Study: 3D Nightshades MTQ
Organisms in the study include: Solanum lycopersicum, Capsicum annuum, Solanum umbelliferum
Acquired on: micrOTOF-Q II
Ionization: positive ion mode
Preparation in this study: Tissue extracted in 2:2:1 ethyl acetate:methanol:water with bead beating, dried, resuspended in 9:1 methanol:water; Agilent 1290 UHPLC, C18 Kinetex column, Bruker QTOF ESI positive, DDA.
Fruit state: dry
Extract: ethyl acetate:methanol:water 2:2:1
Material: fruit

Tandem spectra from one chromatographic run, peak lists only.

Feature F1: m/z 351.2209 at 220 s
mass_to_charge = [119.0474, 147.0419, 175.0393, 207.0644, 233.2025, 240.2512, 333.2100, 334.1996, 351.2168];
int = [8, 10, 8, 10, 9, 7, 18, 5, 100];

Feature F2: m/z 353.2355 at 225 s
mass_to_charge = [95.0832, 126.0657, 136.1259, 151.0400, 236.1675, 281.1266, 293.1541, 334.2052, 351.2163];
int = [38, 24, 30, 22, 63, 22, 30, 38, 100];

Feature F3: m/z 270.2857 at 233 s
mass_to_charge = [95.0864, 105.0687, 109.0972, 117.0748, 119.0861, 120.0835, 137.1270, 142.0785, 145.1070, 156.0692, 160.1164, 161.1299, 173.1336, 215.1793];
int = [50, 67, 46, 43, 100, 20, 25, 28, 29, 19, 22, 32, 30, 33];

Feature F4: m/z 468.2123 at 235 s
mass_to_charge = [97.0251, 125.0947, 127.0442, 135.1027, 144.1018, 145.0976, 155.0848, 213.1548, 253.1211, 271.1649, 288.1446, 306.1506, 432.1886, 433.1790, 450.1924, 451.2004, 465.2948, 466.2918];
int = [10, 11, 10, 10, 50, 13, 12, 9, 10, 14, 22, 13, 17, 14, 100, 26, 16, 9];

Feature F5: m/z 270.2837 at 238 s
mass_to_charge = [93.0676, 94.0665, 105.0695, 107.0889, 117.0678, 119.0826, 131.0862, 135.1163, 145.1009, 157.1050, 173.1420, 189.1649, 201.1616, 215.1687, 268.2087, 270.2810];
int = [10, 6, 11, 7, 8, 8, 7, 6, 13, 8, 4, 7, 6, 4, 4, 100];

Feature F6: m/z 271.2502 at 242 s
mass_to_charge = [95.0839, 107.0889, 109.1014, 117.0898, 119.0892, 135.0422, 147.1199, 159.1234, 200.1480, 201.1651, 215.1781, 269.2328];
int = [97, 66, 90, 53, 47, 68, 42, 49, 51, 61, 100, 61];

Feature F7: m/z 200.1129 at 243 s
mass_to_charge = [105.0707, 106.0645, 107.0702, 108.0443, 109.0524, 110.0573, 185.0866, 200.1108];
int = [3, 10, 12, 15, 100, 7, 6, 6];

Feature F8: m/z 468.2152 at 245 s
mass_to_charge = [98.9764, 127.0329, 130.0515, 144.1048, 157.1034, 216.1477, 227.1781, 270.1373, 288.1408, 306.1525, 315.0843, 319.2171, 450.2027, 451.2008, 465.2320, 466.3196];
int = [24, 21, 42, 40, 16, 23, 19, 29, 36, 31, 34, 24, 100, 25, 18, 28];

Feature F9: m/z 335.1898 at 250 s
mass_to_charge = [107.0827, 122.0376, 159.0833, 167.0938, 307.1869, 319.2284, 333.2049];
int = [86, 98, 75, 59, 59, 95, 100];

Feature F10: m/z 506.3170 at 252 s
mass_to_charge = [105.0681, 107.0496, 109.1016, 135.0454, 153.0567, 154.0605, 170.0822, 194.0833, 196.0621, 241.1972, 249.2223, 275.1675, 277.2184, 348.1811, 349.1854, 364.1788, 366.1946, 367.1942, 470.2910, 506.3243];
int = [3, 5, 4, 6, 100, 9, 5, 5, 8, 3, 3, 6, 11, 22, 4, 4, 23, 5, 4, 5];

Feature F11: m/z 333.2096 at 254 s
mass_to_charge = [93.0723, 133.0982, 161.0637, 192.0846, 319.2278];
int = [49, 23, 36, 31, 100];

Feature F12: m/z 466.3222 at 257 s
mass_to_charge = [116.0707, 117.0758, 263.1664, 333.2408, 334.2449, 351.2538, 352.2601];
int = [100, 4, 4, 28, 3, 38, 7];

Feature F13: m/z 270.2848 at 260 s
mass_to_charge = [105.0666, 133.1039, 147.1177, 161.1313, 225.0981];
int = [53, 42, 100, 48, 41];

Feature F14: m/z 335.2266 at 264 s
mass_to_charge = [333.2059];
int = [100];

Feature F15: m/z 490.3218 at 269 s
mass_to_charge = [91.0505, 95.0824, 105.0735, 116.0683, 119.0527, 122.1008, 131.0854, 137.0611, 138.0629, 147.0789, 154.0863, 180.0685, 184.0760, 241.1956, 259.1734, 277.2173, 319.2297, 332.1783, 350.1964, 351.2037, 439.2905, 487.3094];
int = [9, 6, 7, 10, 7, 6, 7, 100, 11, 7, 10, 13, 17, 8, 6, 29, 8, 10, 45, 13, 7, 6];

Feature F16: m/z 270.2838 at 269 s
mass_to_charge = [91.0521, 105.0669, 107.0839, 131.0865, 142.0805, 173.1337, 190.1661, 212.2405, 226.2592, 254.2480, 270.2817];
int = [4, 5, 11, 5, 6, 4, 5, 6, 3, 7, 100];

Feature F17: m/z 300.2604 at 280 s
mass_to_charge = [97.0981, 142.1582, 212.2399, 213.2428, 240.2304, 254.2505, 255.2557];
int = [4, 3, 100, 23, 7, 79, 16];

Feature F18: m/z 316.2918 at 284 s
mass_to_charge = [91.0523, 93.0656, 95.0841, 97.0703, 105.0706, 107.0725, 108.0831, 109.1017, 111.0836, 119.0770, 123.1146, 250.2575, 251.2580, 252.2723, 262.2534, 263.2544, 268.2662, 280.2643, 281.2691, 298.2744, 299.2771, 316.2880];
int = [9, 8, 15, 3, 5, 5, 4, 5, 4, 6, 5, 30, 6, 9, 29, 9, 7, 100, 23, 36, 13, 19];

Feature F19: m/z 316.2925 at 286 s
mass_to_charge = [90.0485, 91.0543, 93.0678, 95.0860, 97.1019, 109.0948, 119.0902, 121.1079, 154.9392, 193.0870, 250.2531, 251.2526, 252.2645, 262.2540, 263.2490, 269.2686, 280.2659, 281.2701, 282.2736, 298.2786, 299.2815, 316.2908];
int = [5, 11, 9, 7, 8, 8, 4, 6, 4, 5, 34, 9, 13, 23, 8, 9, 100, 35, 8, 64, 11, 27];

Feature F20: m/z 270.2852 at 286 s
mass_to_charge = [91.0518, 105.0679, 106.0757, 109.0646, 115.0480, 117.0662, 128.0597, 129.0674, 131.0892, 142.0774, 143.0856, 145.1006, 155.0889, 156.0940, 166.0843, 171.1204, 180.0952, 183.1210, 212.2409, 226.2560, 245.0681, 270.2819];
int = [7, 10, 6, 18, 3, 4, 8, 5, 6, 4, 6, 4, 5, 3, 4, 3, 7, 6, 4, 5, 4, 100];

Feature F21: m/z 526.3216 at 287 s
mass_to_charge = [120.0883, 130.0522, 141.0983, 266.2120, 314.1912, 329.2222, 337.2692, 338.2799, 339.2828, 365.2274, 366.2282, 386.1922, 400.2034, 405.2815, 523.3011, 524.3188, 526.3187];
int = [6, 12, 5, 5, 7, 5, 8, 21, 8, 14, 9, 13, 10, 6, 8, 6, 100];

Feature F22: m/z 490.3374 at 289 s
mass_to_charge = [105.0701, 119.0855, 121.1019, 128.0719, 131.0871, 133.0991, 143.0854, 145.1016, 154.0879, 171.1174, 183.1190, 194.1203, 209.1373, 220.1364, 258.1522, 271.1591, 283.2077, 284.1677, 398.2700, 399.2720, 472.3185, 490.3326];
int = [7, 13, 8, 7, 12, 7, 9, 10, 8, 6, 7, 12, 7, 6, 6, 7, 6, 8, 100, 34, 6, 41];

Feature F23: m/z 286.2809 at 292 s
mass_to_charge = [95.0833, 226.2536, 227.2562, 244.2642, 268.2650, 269.2662];
int = [3, 100, 21, 6, 36, 6];

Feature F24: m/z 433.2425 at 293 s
mass_to_charge = [95.0853, 98.9841, 107.0839, 121.1008, 123.1171, 131.0858, 133.1042, 135.1146, 145.1024, 147.1185, 159.1183, 161.1316, 201.1683, 217.1949, 243.2100, 261.2248, 262.2263, 279.2350, 317.2513, 335.2594, 336.2621, 337.2604];
int = [7, 20, 8, 9, 6, 5, 5, 9, 4, 7, 4, 5, 4, 5, 8, 27, 7, 3, 3, 100, 28, 4];

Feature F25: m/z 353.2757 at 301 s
mass_to_charge = [91.0536, 93.0681, 95.0846, 105.0710, 107.0859, 109.0998, 117.0714, 119.0863, 121.1024, 123.1175, 131.0860, 133.1036, 135.1174, 145.1015, 147.1173, 149.1325, 159.1190, 243.2132, 261.2243, 262.2293, 279.2265, 335.2625];
int = [12, 25, 42, 13, 29, 21, 7, 11, 23, 7, 23, 9, 23, 13, 10, 17, 11, 26, 100, 21, 8, 9];

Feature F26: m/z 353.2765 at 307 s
mass_to_charge = [91.0518, 93.0698, 95.0846, 96.0865, 105.0697, 107.0843, 109.1008, 117.0691, 119.0850, 121.1028, 123.1144, 131.0867, 133.1005, 135.1183, 145.1015, 149.1332, 159.1190, 161.1329, 243.2125, 261.2240, 262.2257, 335.2563];
int = [11, 19, 25, 5, 12, 24, 11, 6, 12, 21, 6, 13, 16, 15, 11, 8, 10, 6, 19, 100, 20, 7];

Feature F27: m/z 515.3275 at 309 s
mass_to_charge = [95.0824, 105.0661, 119.0822, 121.1024, 123.1171, 135.1129, 154.0940, 173.1335, 184.0734, 192.1489, 207.1198, 243.2166, 244.2102, 261.2217, 262.2263, 279.2335, 313.2724, 314.2852, 335.2569, 470.3383, 471.3434, 513.3227];
int = [18, 12, 9, 21, 8, 13, 10, 12, 23, 9, 12, 13, 9, 100, 22, 12, 13, 10, 21, 25, 8, 18];

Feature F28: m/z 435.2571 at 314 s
mass_to_charge = [95.0838, 98.9827, 105.0685, 107.0856, 109.1011, 121.1000, 123.1177, 133.0997, 147.1169, 155.0120, 173.0219, 245.2286, 263.2397, 264.2442, 337.2757, 338.2787];
int = [18, 50, 3, 5, 10, 5, 5, 5, 5, 24, 4, 14, 25, 4, 100, 29];

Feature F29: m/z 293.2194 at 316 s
mass_to_charge = [91.0521, 92.0562, 93.0681, 94.0716, 95.0776, 105.0691, 106.0727, 107.0508, 108.0577, 109.0958, 115.0539, 117.0712, 119.0866, 121.1018, 131.0866, 132.0898, 133.0995, 145.1035, 149.0976, 257.1943, 275.2030, 276.2075];
int = [51, 9, 64, 8, 18, 63, 7, 100, 9, 9, 8, 19, 27, 22, 30, 7, 11, 19, 51, 8, 32, 10];

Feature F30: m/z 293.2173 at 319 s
mass_to_charge = [91.0545, 92.0579, 93.0692, 95.0479, 103.0511, 105.0701, 107.0520, 111.0802, 117.0719, 119.0862, 121.1014, 125.0974, 130.0787, 131.0838, 133.1004, 135.0852, 143.0852, 145.1015, 149.0977, 163.1106, 275.2035, 276.2018];
int = [40, 14, 82, 24, 15, 82, 100, 14, 24, 28, 45, 10, 14, 36, 20, 16, 13, 10, 24, 10, 71, 18];

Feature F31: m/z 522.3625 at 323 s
mass_to_charge = [104.1021, 124.9969, 184.0756, 185.0814, 228.2710, 229.2710, 317.1745, 339.2926, 460.2451, 481.3208, 519.3313, 520.3389];
int = [3, 7, 100, 9, 78, 12, 3, 6, 4, 3, 3, 5];

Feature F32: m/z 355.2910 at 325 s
mass_to_charge = [91.0545, 93.0700, 95.0825, 97.1003, 105.0703, 107.0863, 109.1009, 119.0889, 121.1023, 123.1176, 133.1002, 135.1137, 137.1279, 147.1175, 161.1355, 175.1443, 245.2308, 246.2328, 263.2392, 264.2453, 337.2765, 338.2761];
int = [16, 18, 73, 8, 20, 36, 45, 9, 14, 18, 27, 10, 7, 22, 11, 9, 45, 10, 100, 16, 32, 13];

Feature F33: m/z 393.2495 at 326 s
mass_to_charge = [95.0848, 98.9833, 109.1006, 155.0116, 375.2959, 391.2448];
int = [13, 100, 7, 50, 4, 3];

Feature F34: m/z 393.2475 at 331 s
mass_to_charge = [95.0836, 98.9838, 107.0890, 109.1006, 124.9987, 143.0850, 154.9395, 155.0111, 156.0116, 334.6834];
int = [19, 100, 5, 10, 7, 5, 7, 73, 4, 4];

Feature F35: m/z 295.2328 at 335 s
mass_to_charge = [91.0518, 92.0570, 93.0691, 95.0481, 105.0687, 107.0853, 111.0816, 117.0693, 119.0852, 121.0964, 123.0874, 125.0956, 131.0865, 133.0985, 147.1127, 151.1126, 165.1293, 231.2127, 249.2225, 259.2057, 277.2181, 278.2202];
int = [42, 10, 53, 100, 77, 40, 10, 16, 44, 13, 10, 16, 14, 36, 10, 23, 50, 15, 21, 12, 68, 17];

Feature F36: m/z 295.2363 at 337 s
mass_to_charge = [91.0523, 93.0690, 95.0475, 105.0689, 107.0845, 109.0904, 117.0724, 119.0865, 121.1002, 133.1008, 134.1051, 151.1124, 161.1331, 165.1309, 171.1184, 231.2122, 241.1970, 249.2267, 250.2346, 259.2133, 277.2174, 278.2231];
int = [34, 28, 52, 35, 36, 15, 7, 22, 9, 23, 7, 18, 10, 38, 8, 15, 8, 31, 9, 8, 100, 19];

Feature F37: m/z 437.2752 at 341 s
mass_to_charge = [95.0837, 98.9828, 107.0844, 109.0997, 121.1018, 155.0106, 173.0228, 247.2468, 265.2549, 339.2899, 340.2964];
int = [8, 28, 4, 3, 8, 13, 5, 6, 8, 100, 22];

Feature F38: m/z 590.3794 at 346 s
mass_to_charge = [109.1007, 135.0455, 153.0579, 154.0595, 170.0837, 194.0835, 196.0632, 277.2189, 319.2289, 348.1818, 366.1936, 367.1963];
int = [3, 4, 100, 7, 7, 3, 5, 13, 4, 12, 21, 5];

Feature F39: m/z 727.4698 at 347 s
mass_to_charge = [156.0821, 183.1058, 199.0966, 200.1078, 214.1250, 230.1175, 243.1239, 271.1529, 727.4598];
int = [1, 1, 1, 1, 1, 1, 1, 1, 100];

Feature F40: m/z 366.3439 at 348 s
mass_to_charge = [95.0848, 123.1167, 153.0557, 307.2657, 308.2663];
int = [5, 6, 6, 100, 15];

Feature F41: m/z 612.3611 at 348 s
mass_to_charge = [388.1746, 510.2809, 511.2849, 512.2863, 609.3646, 610.3651];
int = [4, 100, 33, 4, 5, 3];

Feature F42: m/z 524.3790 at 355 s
mass_to_charge = [104.1070, 125.0006, 184.0766, 185.0777, 258.1122, 341.3062, 506.3605, 507.3611];
int = [25, 15, 100, 5, 6, 12, 17, 5];

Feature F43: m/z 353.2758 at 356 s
mass_to_charge = [91.0520, 93.0690, 95.0848, 105.0717, 107.0827, 109.1017, 117.0685, 119.0878, 121.1002, 123.1122, 131.0883, 133.1000, 135.1183, 145.1016, 147.1179, 149.1311, 159.1180, 243.2065, 261.2224, 262.2294, 279.2318, 295.2548];
int = [12, 32, 27, 22, 30, 26, 10, 8, 29, 13, 21, 13, 15, 18, 17, 13, 11, 11, 100, 18, 14, 8];

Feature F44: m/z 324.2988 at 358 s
mass_to_charge = [91.0520, 93.0679, 95.0848, 98.0588, 105.0698, 107.0829, 109.1030, 119.0853, 123.1163, 133.0985, 134.1009, 135.1197, 140.1115, 161.1362, 189.1562, 196.1725, 263.2409, 264.2562, 306.2821, 307.2710, 308.2717, 324.2962];
int = [21, 20, 46, 8, 13, 12, 21, 8, 13, 18, 8, 12, 8, 11, 7, 9, 20, 9, 100, 60, 18, 18];

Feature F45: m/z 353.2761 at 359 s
mass_to_charge = [91.0529, 93.0687, 95.0847, 105.0696, 107.0853, 109.0999, 117.0716, 119.0861, 121.1014, 123.1155, 131.0872, 132.0894, 133.1006, 135.1168, 145.1033, 149.1333, 159.1164, 173.1352, 243.2128, 261.2246, 262.2280, 335.2609];
int = [14, 28, 33, 14, 27, 13, 6, 14, 29, 6, 17, 5, 9, 29, 11, 16, 5, 6, 28, 100, 15, 7];

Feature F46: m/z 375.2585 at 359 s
mass_to_charge = [91.0533, 94.0684, 95.0833, 131.0012, 137.0586, 317.1770, 318.1837, 319.1911, 335.1957, 375.2529];
int = [2, 3, 5, 2, 10, 12, 8, 3, 4, 100];

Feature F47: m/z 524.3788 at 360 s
mass_to_charge = [104.1069, 125.0015, 135.1214, 178.0580, 184.0758, 185.0775, 209.1383, 212.2383, 213.1292, 220.1352, 254.2556, 258.1147, 270.2870, 314.2162, 317.1765, 341.3059, 391.2210, 407.3204, 506.3615, 507.3561, 521.3231, 522.3578];
int = [19, 14, 4, 6, 100, 14, 5, 4, 8, 4, 8, 7, 17, 8, 5, 25, 4, 4, 18, 6, 6, 6];

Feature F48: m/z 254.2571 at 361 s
mass_to_charge = [97.0987, 156.1733, 212.2390, 213.2418];
int = [4, 5, 100, 14];

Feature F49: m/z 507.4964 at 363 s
mass_to_charge = [156.1723, 212.2392, 213.2425, 254.2505, 255.2514, 256.2630];
int = [3, 69, 10, 100, 21, 4];

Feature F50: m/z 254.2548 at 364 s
mass_to_charge = [114.1259, 170.1028, 170.1871, 186.1870, 211.1366, 212.2381, 213.2425, 214.2653, 254.2511];
int = [9, 4, 6, 9, 4, 100, 11, 3, 13];

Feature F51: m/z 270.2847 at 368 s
mass_to_charge = [226.2583, 227.2551];
int = [100, 28];

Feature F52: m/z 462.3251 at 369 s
mass_to_charge = [117.0335, 145.0300, 146.0321, 149.0608, 177.0576, 178.0602, 226.2536, 268.2657];
int = [9, 72, 5, 5, 100, 11, 3, 4];

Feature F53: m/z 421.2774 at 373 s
mass_to_charge = [93.0718, 95.0863, 98.9831, 109.0995, 111.1176, 119.0857, 123.1142, 131.0867, 155.0111, 321.2404, 418.3842];
int = [5, 8, 100, 13, 4, 5, 6, 6, 47, 3, 3];

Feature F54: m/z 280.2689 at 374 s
mass_to_charge = [93.0717, 95.0846, 97.1020, 109.1025, 123.1135, 128.1429, 140.1422, 154.9423, 210.2270, 238.2554, 239.2544, 240.2722, 280.2727];
int = [7, 16, 7, 20, 7, 4, 5, 4, 4, 100, 9, 6, 4];

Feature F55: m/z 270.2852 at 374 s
mass_to_charge = [97.0957, 111.1099, 114.1280, 115.9535, 128.1434, 142.1539, 170.1921, 184.2011, 213.2120, 224.2395, 226.0851, 226.2543, 227.2589, 228.2714, 230.1444, 268.2679, 270.2813];
int = [6, 4, 7, 4, 6, 6, 5, 4, 4, 3, 4, 54, 21, 4, 4, 8, 100];

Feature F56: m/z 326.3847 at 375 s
mass_to_charge = [184.2061, 186.2230, 187.2272, 326.3813];
int = [1, 15, 1, 100];

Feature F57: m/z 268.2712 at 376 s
mass_to_charge = [114.1279, 226.2530, 227.2564, 268.2674];
int = [3, 100, 15, 11];

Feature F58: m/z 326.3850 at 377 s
mass_to_charge = [184.2104, 186.2237, 187.2301, 326.3805];
int = [1, 11, 1, 100];

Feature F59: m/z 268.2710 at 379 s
mass_to_charge = [97.0987, 226.2543, 227.2586];
int = [5, 100, 12];

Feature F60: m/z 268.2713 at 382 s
mass_to_charge = [226.2552, 227.2589];
int = [100, 11];
